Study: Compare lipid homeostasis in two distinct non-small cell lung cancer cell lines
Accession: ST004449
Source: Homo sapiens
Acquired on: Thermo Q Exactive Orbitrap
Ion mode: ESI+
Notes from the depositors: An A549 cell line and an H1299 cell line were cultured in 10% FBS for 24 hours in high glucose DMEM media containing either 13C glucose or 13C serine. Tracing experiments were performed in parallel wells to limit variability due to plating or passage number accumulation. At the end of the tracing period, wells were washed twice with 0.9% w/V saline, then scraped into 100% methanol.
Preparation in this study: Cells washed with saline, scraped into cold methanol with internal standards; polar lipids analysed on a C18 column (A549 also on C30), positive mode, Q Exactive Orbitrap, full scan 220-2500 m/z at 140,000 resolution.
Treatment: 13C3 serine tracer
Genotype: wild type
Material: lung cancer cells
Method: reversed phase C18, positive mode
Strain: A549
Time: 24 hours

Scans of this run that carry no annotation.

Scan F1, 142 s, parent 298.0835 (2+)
mzs = [91.0572,267.9982,282.0511,284.0305,300.0614]
intensities = [0.026,0.041,0.085,0.187,1.000]

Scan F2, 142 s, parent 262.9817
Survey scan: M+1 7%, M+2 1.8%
mzs = [104.9921,180.9786,238.8968]
intensities = [1.000,0.021,0.020]

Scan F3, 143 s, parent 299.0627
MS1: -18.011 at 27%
mzs = [73.0468,80.9478,91.0572,97.8711,120.0472,151.0702,156.0272,161.9304,227.0400,267.0162,268.9968,283.0486,285.0272,299.0609]
intensities = [0.114,0.057,0.118,0.055,0.053,0.052,0.061,0.051,0.142,0.087,0.186,0.370,1.000,0.564]

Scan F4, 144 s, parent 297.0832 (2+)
mzs = [73.0466,91.0571,225.0421,266.9982,281.0501,283.0297,299.0609]
intensities = [0.020,0.029,0.024,0.031,0.094,0.192,1.000]

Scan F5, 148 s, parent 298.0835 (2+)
mzs = [91.0571,267.9986,282.0503,284.0303,300.0615]
intensities = [0.020,0.030,0.098,0.171,1.000]

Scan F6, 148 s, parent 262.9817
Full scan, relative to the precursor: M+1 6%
mzs = [104.9921]
intensities = [1.000]

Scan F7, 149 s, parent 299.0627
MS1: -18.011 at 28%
mzs = [65.0968,73.0467,91.0572,214.9301,227.0401,260.1127,268.9957,281.0514,283.0486,285.0272,299.0616]
intensities = [0.045,0.096,0.100,0.064,0.074,0.058,0.157,0.067,0.483,1.000,0.395]

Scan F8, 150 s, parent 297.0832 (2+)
mzs = [91.0572,225.0423,266.9982,281.0499,283.0297,299.0608]
intensities = [0.038,0.026,0.033,0.092,0.202,1.000]

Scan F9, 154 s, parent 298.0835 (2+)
mzs = [267.9988,282.0507,284.0303,300.0616]
intensities = [0.033,0.097,0.185,1.000]

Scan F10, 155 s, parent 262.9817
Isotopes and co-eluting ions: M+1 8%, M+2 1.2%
mzs = [104.9921,204.9393]
intensities = [1.000,0.021]

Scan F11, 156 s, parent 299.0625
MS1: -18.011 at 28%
mzs = [50.8965,73.0467,91.0570,227.0389,268.9964,283.0490,285.0273,299.0609]
intensities = [0.044,0.105,0.126,0.129,0.206,0.481,1.000,0.427]

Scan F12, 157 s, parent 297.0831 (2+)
mzs = [73.0466,91.0572,225.0424,266.9985,281.0502,283.0298,299.0609]
intensities = [0.021,0.033,0.027,0.031,0.091,0.192,1.000]

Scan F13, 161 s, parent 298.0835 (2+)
mzs = [91.0571,267.9986,282.0504,283.0299,284.0302,300.0616]
intensities = [0.027,0.041,0.087,0.020,0.202,1.000]

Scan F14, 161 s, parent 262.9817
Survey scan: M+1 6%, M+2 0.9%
mzs = [104.9921,198.9879]
intensities = [1.000,0.026]

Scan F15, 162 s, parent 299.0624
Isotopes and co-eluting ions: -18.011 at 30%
mzs = [58.0467,73.0466,81.0472,89.0422,91.0571,93.0545,128.9526,191.8446,227.0400,267.0175,268.9962,283.0493,285.0273,299.0613]
intensities = [0.045,0.090,0.049,0.054,0.125,0.063,0.053,0.052,0.121,0.073,0.171,0.394,1.000,0.452]

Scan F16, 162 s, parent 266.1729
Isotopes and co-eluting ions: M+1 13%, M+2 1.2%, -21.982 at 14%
mzs = [50.6110,51.8009,94.9687,101.3525,266.1718]
intensities = [0.037,0.030,0.034,0.037,1.000]

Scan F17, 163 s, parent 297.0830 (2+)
mzs = [73.0467,91.0571,225.0422,266.9980,281.0502,283.0297,299.0608]
intensities = [0.024,0.031,0.027,0.034,0.089,0.191,1.000]

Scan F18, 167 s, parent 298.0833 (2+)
mzs = [91.0570,267.9982,282.0502,284.0299,300.0615]
intensities = [0.030,0.042,0.092,0.189,1.000]

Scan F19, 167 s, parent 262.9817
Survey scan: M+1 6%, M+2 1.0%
mzs = [62.9817,104.9921,128.9537,204.9399]
intensities = [0.025,1.000,0.031,0.024]

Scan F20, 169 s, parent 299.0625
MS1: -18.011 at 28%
mzs = [72.9992,73.0466,91.0574,93.0541,126.0412,197.7855,215.0214,227.0419,267.0153,268.9970,283.0486,285.0273,299.0613]
intensities = [0.047,0.101,0.107,0.056,0.050,0.046,0.048,0.055,0.071,0.128,0.494,1.000,0.412]

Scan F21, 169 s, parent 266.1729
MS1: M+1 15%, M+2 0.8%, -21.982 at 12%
mzs = [70.6485,95.6050,101.2445,115.8312,121.1893,126.0824,171.5895,178.0236,184.5451,266.1719]
intensities = [0.029,0.030,0.032,0.028,0.033,0.029,0.030,0.030,0.034,1.000]

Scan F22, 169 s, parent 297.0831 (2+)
mzs = [73.0467,91.0571,225.0425,266.9984,281.0502,283.0297,299.0609]
intensities = [0.022,0.032,0.024,0.034,0.090,0.191,1.000]

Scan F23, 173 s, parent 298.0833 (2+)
mzs = [91.0573,267.9990,282.0510,284.0303,300.0615]
intensities = [0.029,0.034,0.092,0.205,1.000]

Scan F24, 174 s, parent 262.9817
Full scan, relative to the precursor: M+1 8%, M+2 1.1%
mzs = [104.9921,128.9536,204.9398]
intensities = [1.000,0.035,0.027]

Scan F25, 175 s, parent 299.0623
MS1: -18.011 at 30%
mzs = [61.0652,73.0467,80.9477,91.0572,120.8613,121.0724,128.9534,234.9591,253.0044,268.9962,272.0487,283.0484,285.0274,299.0615]
intensities = [0.042,0.148,0.055,0.148,0.057,0.064,0.074,0.094,0.067,0.233,0.072,0.415,1.000,0.577]

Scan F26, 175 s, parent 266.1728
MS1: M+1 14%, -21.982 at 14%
mzs = [112.8527,112.9699,158.0409,175.1591,186.8761,249.9656,266.1718]
intensities = [0.041,0.044,0.036,0.042,0.038,0.037,1.000]

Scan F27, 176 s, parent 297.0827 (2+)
mzs = [73.0467,91.0572,225.0425,266.9985,281.0500,283.0298,299.0609]
intensities = [0.026,0.032,0.027,0.039,0.095,0.198,1.000]

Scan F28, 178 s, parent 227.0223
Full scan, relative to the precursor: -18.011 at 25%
mzs = [62.9816,67.9774,81.0698,95.0856,97.1009,122.1039,164.1506,181.1773]
intensities = [0.773,0.412,0.496,0.580,0.399,0.500,0.495,1.000]

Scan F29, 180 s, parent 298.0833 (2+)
mzs = [73.0467,91.0572,267.9989,282.0506,284.0301,300.0614]
intensities = [0.024,0.023,0.026,0.102,0.187,1.000]

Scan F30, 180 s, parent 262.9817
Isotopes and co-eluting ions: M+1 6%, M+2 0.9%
mzs = [85.9445,104.9921,128.9537,164.9201,204.9393]
intensities = [0.023,1.000,0.034,0.031,0.025]

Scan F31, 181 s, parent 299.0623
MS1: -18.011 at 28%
mzs = [59.0812,73.0467,91.0573,139.8219,227.0395,268.9960,281.0520,283.0495,285.0272,299.0615]
intensities = [0.040,0.098,0.140,0.041,0.101,0.209,0.055,0.368,1.000,0.431]

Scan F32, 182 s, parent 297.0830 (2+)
mzs = [73.0466,91.0572,225.0425,266.9979,281.0500,283.0297,299.0609]
intensities = [0.026,0.032,0.026,0.040,0.101,0.211,1.000]

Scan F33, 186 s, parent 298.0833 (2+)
mzs = [73.0467,91.0571,226.0422,267.9996,282.0508,284.0303,300.0616]
intensities = [0.026,0.021,0.020,0.036,0.105,0.183,1.000]

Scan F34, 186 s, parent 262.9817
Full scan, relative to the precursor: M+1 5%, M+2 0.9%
mzs = [104.9922,128.9535,204.9410]
intensities = [1.000,0.023,0.021]

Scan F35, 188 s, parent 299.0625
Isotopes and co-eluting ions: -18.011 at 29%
mzs = [57.0162,73.0467,90.8844,91.0573,97.1292,227.0406,234.9616,268.9970,281.0529,283.0492,285.0276,299.0615]
intensities = [0.050,0.130,0.066,0.137,0.060,0.088,0.059,0.213,0.065,0.570,1.000,0.479]

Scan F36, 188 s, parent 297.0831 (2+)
mzs = [73.0467,91.0572,225.0423,266.9986,281.0500,283.0297,299.0609]
intensities = [0.025,0.032,0.024,0.034,0.094,0.216,1.000]

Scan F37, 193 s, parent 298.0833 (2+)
mzs = [73.0466,91.0572,267.9980,282.0508,284.0302,300.0616]
intensities = [0.023,0.021,0.035,0.090,0.203,1.000]

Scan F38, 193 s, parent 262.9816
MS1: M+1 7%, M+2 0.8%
mzs = [104.9921,128.9531,204.9390]
intensities = [1.000,0.024,0.030]

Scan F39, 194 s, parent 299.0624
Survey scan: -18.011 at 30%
mzs = [73.0469,91.0574,128.9533,180.8201,227.0401,258.9168,267.0192,268.9969,281.0500,283.0491,285.0269,299.0615]
intensities = [0.067,0.117,0.045,0.046,0.077,0.061,0.061,0.131,0.070,0.382,1.000,0.393]

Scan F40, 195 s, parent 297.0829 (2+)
mzs = [73.0467,91.0572,225.0427,266.9988,281.0502,283.0298,299.0610]
intensities = [0.024,0.034,0.028,0.034,0.091,0.201,1.000]
